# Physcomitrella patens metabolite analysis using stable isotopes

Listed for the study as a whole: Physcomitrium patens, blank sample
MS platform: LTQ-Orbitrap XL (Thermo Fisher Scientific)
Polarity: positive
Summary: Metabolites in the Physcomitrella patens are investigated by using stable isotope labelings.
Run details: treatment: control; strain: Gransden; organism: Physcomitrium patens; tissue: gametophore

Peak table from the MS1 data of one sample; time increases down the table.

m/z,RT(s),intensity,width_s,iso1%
1130.461,316,7.0e4,7,-
429.240,316,6.7e4,20,29
1050.495,316,6.4e4,7,-
378.805,316,6.1e4,9,-
192.910,316,6.0e4,10,-
210.882,316,5.2e4,9,-
668.673,316,4.7e4,7,-
315.950,316,4.5e4,8,-
483.873,316,3.7e4,8,-
567.833,316,3.4e4,7,-
209.105,316,3.2e4,18,-
311.077,316,3.2e4,8,-
446.792,316,2.7e4,8,-
548.687,318,9.7e4,5,-
632.649,318,9.1e4,5,-
382.763,318,6.1e4,5,-
466.724,318,5.4e4,5,-
122.921,318,4.5e4,7,-
298.802,318,3.0e4,7,-
287.162,318,2.9e4,13,-
290.855,318,2.5e4,7,-
126.921,318,2.5e4,7,-
290.859,318,2.2e4,7,-
1139.651,318,2.1e4,7,-
290.836,318,2.0e4,13,-
486.941,319,1.4e5,7,-
299.034,319,1.2e5,7,-
922.721,319,9.9e4,7,-
548.920,319,8.6e4,7,-
508.871,319,6.8e4,5,-
592.832,319,5.8e4,5,-
122.928,319,4.4e4,11,-
214.840,319,3.5e4,11,-
197.689,319,3.1e4,11,-
188.636,319,2.8e4,11,-
188.623,319,2.8e4,11,-
188.632,319,2.7e4,11,-
188.628,319,2.6e4,13,-
188.639,319,2.5e4,11,-
188.620,319,2.4e4,13,-
188.616,319,2.4e4,11,-
188.643,319,2.3e4,11,-
188.612,319,2.1e4,11,-
409.271,319,2.0e4,18,-
188.608,319,1.9e4,11,-
1121.641,319,1.8e4,13,-
578.504,319,1.6e4,20,-
386.954,321,1.1e5,7,-
197.101,321,7.7e4,7,-
470.915,321,5.3e4,7,-
158.092,321,3.3e4,7,-
130.097,321,2.8e4,7,-
575.105,321,2.6e4,18,-
321.219,321,2.5e4,15,-
501.086,321,2.4e4,18,-
317.115,321,1.7e4,20,-
188.603,321,1.6e4,18,-
447.198,323,1.4e5,7,-
554.173,323,1.3e5,7,-
485.154,323,8.5e4,7,-
418.018,323,7.6e4,7,-
275.043,323,3.1e4,7,-
186.956,325,1.3e5,19,-
182.985,325,1.1e5,18,-
440.074,325,9.5e4,7,-
158.003,325,8.2e4,21,-
158.961,325,7.0e4,19,-
433.193,325,5.8e4,9,-
357.062,325,5.1e4,5,-
478.029,325,4.4e4,5,-
154.134,325,3.8e4,7,-
179.538,325,2.7e4,9,-
358.069,325,2.5e4,5,-
201.993,325,1.9e4,16,-
313.041,325,1.9e4,9,-
305.148,325,1.8e4,7,-
286.140,326,1.3e5,10,10
409.010,326,6.2e4,7,-
310.810,326,4.5e4,7,-
273.086,326,4.1e4,9,-
276.155,326,3.4e4,7,-
129.576,326,3.1e4,9,-
153.957,326,3.1e4,7,-
227.983,326,2.6e4,19,-
215.103,326,2.5e4,9,-
455.029,326,2.4e4,5,-
337.172,326,2.0e4,7,-
160.084,326,1.7e4,9,-
234.947,328,1.1e5,7,-
265.125,328,7.9e4,12,-
265.098,328,7.3e4,12,-
179.070,328,5.3e4,10,-
133.055,328,5.2e4,14,-
138.581,328,5.0e4,10,-
401.035,328,5.0e4,7,-
136.930,328,3.5e4,9,-
277.151,328,3.1e4,10,-
266.120,328,2.7e4,8,-
284.942,328,2.0e4,9,-
456.037,328,1.8e4,7,-
